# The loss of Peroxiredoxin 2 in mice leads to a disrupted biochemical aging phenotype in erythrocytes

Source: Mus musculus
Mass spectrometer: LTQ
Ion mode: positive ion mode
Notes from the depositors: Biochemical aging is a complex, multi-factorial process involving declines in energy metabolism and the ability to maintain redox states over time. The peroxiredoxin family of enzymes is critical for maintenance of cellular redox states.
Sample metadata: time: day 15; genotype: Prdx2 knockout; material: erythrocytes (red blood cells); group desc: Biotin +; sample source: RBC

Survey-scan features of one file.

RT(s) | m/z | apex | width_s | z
251 | 406.0 | 2.3e4 | 4 | -
251 | 404.2 | 1.8e4 | 2 | -
251 | 576.0 | 1.5e4 | 2 | 1
251 | 643.5 | 1.3e4 | 3 | 1
252 | 405.5 | 2.4e4 | 3 | -
252 | 605.1 | 1.8e4 | 2 | 1
252 | 810.4 | 1.7e4 | 5 | -
252 | 406.7 | 1.3e4 | 2 | -
252 | 348.1 | 1.0e4 | 6 | -
252 | 315.1 | 3.4e4 | 2 | -
252 | 392.1 | 2.4e4 | 3 | -
252 | 390.1 | 1.6e4 | 2 | -
252 | 336.6 | 1.4e4 | 4 | -
252 | 410.9 | 6.2e4 | 5 | -
252 | 298.0 | 2.0e4 | 2 | -
252 | 249.2 | 2.0e4 | 6 | -
252 | 408.5 | 1.9e4 | 10 | -
252 | 258.1 | 1.8e4 | 4 | -
252 | 303.1 | 1.6e4 | 5 | -
253 | 812.0 | 2.0e4 | 11 | -
253 | 277.2 | 1.1e4 | 2 | -
254 | 319.2 | 1.3e4 | 6 | -
254 | 503.3 | 9.7e3 | 3 | -
254 | 670.7 | 4.2e4 | 2 | -
254 | 412.5 | 3.0e4 | 3 | -
254 | 406.2 | 2.0e4 | 2 | -
254 | 667.6 | 1.4e4 | 4 | -
254 | 666.8 | 1.2e4 | 2 | -
254 | 374.9 | 1.1e4 | 2 | -
254 | 668.6 | 1.0e4 | 2 | -
254 | 710.4 | 2.5e4 | 2 | -
254 | 708.7 | 2.1e4 | 2 | -
254 | 464.3 | 1.4e4 | 2 | -
254 | 439.2 | 9.7e3 | 7 | -
255 | 946.6 | 2.3e4 | 2 | -
255 | 492.0 | 1.5e4 | 2 | -
255 | 478.3 | 1.0e4 | 1 | -
255 | 448.6 | 1.0e4 | 2 | -
255 | 194.1 | 6.4e4 | 37 | -
255 | 410.5 | 2.8e4 | 3 | -
255 | 444.1 | 1.2e4 | 2 | -
255 | 946.1 | 1.0e4 | 6 | -
255 | 400.2 | 9.8e3 | 4 | -
255 | 377.1 | 1.1e4 | 3 | -
255 | 805.7 | 1.0e4 | 4 | -
256 | 355.1 | 3.5e4 | 3 | -
256 | 356.3 | 1.6e4 | 8 | -
256 | 489.5 | 1.5e4 | 2 | 1
256 | 309.1 | 1.4e4 | 7 | -
256 | 386.5 | 1.1e4 | 6 | -
256 | 483.6 | 1.1e4 | 2 | -
256 | 339.1 | 9.8e3 | 7 | -
256 | 411.9 | 5.4e4 | 6 | -
256 | 666.2 | 2.5e4 | 2 | 1
256 | 811.8 | 2.4e4 | 3 | -
256 | 479.0 | 1.3e4 | 2 | -
256 | 484.3 | 1.1e4 | 3 | -
257 | 174.2 | 5.5e4 | 73 | -
257 | 409.7 | 2.4e4 | 3 | -
257 | 264.1 | 1.8e4 | 3 | -
257 | 408.6 | 1.5e4 | 3 | -
257 | 255.1 | 1.9e4 | 12 | -
257 | 326.3 | 1.5e4 | 4 | -
257 | 343.6 | 1.3e4 | 4 | -
257 | 361.2 | 1.3e4 | 5 | -
257 | 363.1 | 1.1e4 | 5 | -
257 | 388.1 | 1.0e4 | 9 | -
257 | 498.3 | 1.2e4 | 3 | -
258 | 295.2 | 2.2e4 | 13 | -
258 | 493.9 | 1.4e4 | 3 | -
258 | 521.1 | 1.0e4 | 2 | -
258 | 315.2 | 4.1e4 | 2 | -
258 | 811.1 | 3.7e4 | 12 | -
258 | 294.1 | 1.7e4 | 18 | -
258 | 389.9 | 1.6e4 | 3 | -
258 | 408.3 | 1.0e4 | 3 | -
259 | 508.4 | 2.2e4 | 2 | -
259 | 409.1 | 2.2e4 | 7 | -
259 | 331.1 | 2.0e4 | 5 | -
259 | 390.4 | 1.6e4 | 4 | -
259 | 402.5 | 2.1e4 | 6 | -
259 | 425.2 | 1.2e4 | 12 | -
259 | 512.8 | 1.1e4 | 4 | -
260 | 311.1 | 1.6e4 | 5 | -
260 | 423.2 | 1.0e4 | 2 | -
260 | 523.0 | 2.3e4 | 3 | 1
260 | 805.2 | 1.7e4 | 3 | -
260 | 312.1 | 1.7e4 | 15 | -
260 | 524.6 | 1.3e4 | 3 | -
260 | 266.1 | 9.7e3 | 9 | -
260 | 529.6 | 1.2e4 | 2 | -
261 | 477.3 | 1.5e4 | 3 | -
261 | 445.3 | 1.3e4 | 7 | -
261 | 410.7 | 3.8e4 | 2 | -
261 | 342.4 | 1.4e4 | 3 | -
261 | 320.2 | 9.8e3 | 10 | -
262 | 225.1 | 3.2e4 | 4 | -
262 | 537.6 | 2.2e4 | 2 | -
262 | 542.2 | 1.6e4 | 1 | 1
262 | 448.2 | 2.2e4 | 5 | -
263 | 552.4 | 1.8e4 | 3 | -
263 | 318.1 | 1.3e4 | 13 | -
263 | 557.0 | 1.9e4 | 3 | 1
263 | 805.7 | 1.1e4 | 3 | -
263 | 548.3 | 1.0e4 | 2 | -
263 | 410.1 | 5.0e4 | 1 | -
263 | 148.3 | 3.9e4 | 77 | -
263 | 117.2 | 2.0e4 | 17 | -
263 | 277.1 | 2.0e4 | 8 | -
263 | 274.1 | 1.6e4 | 5 | -
263 | 375.2 | 1.5e4 | 7 | -
263 | 517.5 | 1.1e4 | 2 | -
263 | 476.6 | 9.8e3 | 5 | -
264 | 571.8 | 1.3e4 | 4 | 1
264 | 416.2 | 1.1e4 | 7 | -
264 | 248.1 | 2.0e4 | 7 | -
264 | 555.7 | 1.1e4 | 1 | -
265 | 319.2 | 1.2e4 | 10 | -
265 | 566.7 | 1.1e4 | 5 | -
265 | 306.4 | 1.0e4 | 5 | -
265 | 382.1 | 5.7e4 | 3 | -
265 | 329.8 | 3.1e4 | 4 | -
265 | 810.4 | 2.7e4 | 8 | -
265 | 806.8 | 1.5e4 | 4 | -
265 | 586.5 | 1.5e4 | 3 | -
265 | 282.2 | 1.3e4 | 13 | -
265 | 365.1 | 1.0e4 | 9 | -
265 | 104.2 | 5.5e4 | 2 | -
265 | 810.9 | 5.0e4 | 12 | -
265 | 387.2 | 4.9e4 | 2 | 1
265 | 811.8 | 4.9e4 | 2 | -
265 | 273.1 | 4.0e4 | 5 | -
265 | 343.2 | 4.0e4 | 2 | -
265 | 281.1 | 2.3e4 | 5 | -
265 | 433.2 | 2.0e4 | 2 | -
265 | 825.3 | 2.0e4 | 3 | -
265 | 344.2 | 1.8e4 | 3 | -
265 | 321.2 | 1.7e4 | 8 | -
265 | 349.1 | 1.6e4 | 2 | -
265 | 345.2 | 1.4e4 | 3 | -
265 | 435.1 | 1.4e4 | 2 | -
265 | 495.5 | 1.3e4 | 3 | -
265 | 398.2 | 1.3e4 | 3 | -
265 | 386.3 | 1.1e4 | 4 | -
265 | 523.8 | 1.0e4 | 2 | -
265 | 491.2 | 1.0e4 | 4 | -
266 | 338.1 | 3.8e4 | 3 | -
266 | 133.1 | 3.0e4 | 92 | -
266 | 233.2 | 2.9e4 | 16 | -
266 | 222.1 | 2.6e4 | 4 | -
266 | 346.2 | 1.7e4 | 2 | -
266 | 340.1 | 1.4e4 | 2 | -
266 | 126.2 | 1.4e4 | 19 | -
266 | 352.1 | 1.0e4 | 3 | -
266 | 597.2 | 1.2e4 | 2 | 1
267 | 231.0 | 4.7e4 | 3 | -
267 | 328.1 | 1.3e4 | 4 | -
267 | 515.0 | 1.1e4 | 2 | -
267 | 295.1 | 1.5e4 | 5 | -
267 | 611.1 | 1.2e4 | 2 | -
267 | 306.0 | 1.2e4 | 7 | -
267 | 525.5 | 1.1e4 | 3 | -
268 | 426.1 | 6.2e4 | 5 | -
268 | 412.6 | 2.1e4 | 7 | -
268 | 626.1 | 2.0e4 | 2 | 1
268 | 336.3 | 1.3e4 | 5 | -
268 | 347.2 | 4.3e4 | 2 | -
268 | 431.3 | 3.7e4 | 3 | -
268 | 410.0 | 2.8e4 | 5 | -
268 | 359.3 | 2.1e4 | 3 | -
268 | 432.3 | 1.8e4 | 3 | -
268 | 348.1 | 1.7e4 | 2 | -
268 | 353.3 | 1.6e4 | 5 | -
268 | 447.4 | 1.4e4 | 2 | -
268 | 524.1 | 1.2e4 | 3 | -
268 | 805.5 | 1.1e4 | 2 | -
268 | 352.2 | 1.1e4 | 3 | -
268 | 444.6 | 1.1e4 | 3 | -
268 | 367.1 | 1.1e4 | 18 | -
269 | 307.1 | 1.4e4 | 5 | -
269 | 341.3 | 1.3e4 | 8 | -
269 | 527.3 | 1.0e4 | 1 | -
269 | 326.3 | 1.3e4 | 4 | -
269 | 486.3 | 1.1e4 | 3 | -
269 | 534.2 | 1.0e4 | 3 | 1
270 | 192.1 | 3.4e4 | 4 | -
270 | 249.1 | 1.9e4 | 12 | -
270 | 390.4 | 1.9e4 | 5 | -
270 | 220.1 | 4.1e4 | 4 | -
270 | 221.0 | 2.8e4 | 3 | -
270 | 320.0 | 1.0e4 | 4 | -
270 | 409.0 | 3.0e4 | 11 | -
270 | 230.1 | 3.0e4 | 8 | -
270 | 413.0 | 2.6e4 | 9 | -
270 | 433.2 | 1.8e4 | 4 | 1
270 | 404.2 | 1.5e4 | 2 | -
270 | 805.0 | 1.3e4 | 7 | -
270 | 503.2 | 1.1e4 | 3 | -
270 | 500.6 | 1.1e4 | 4 | -
270 | 806.3 | 1.1e4 | 4 | -
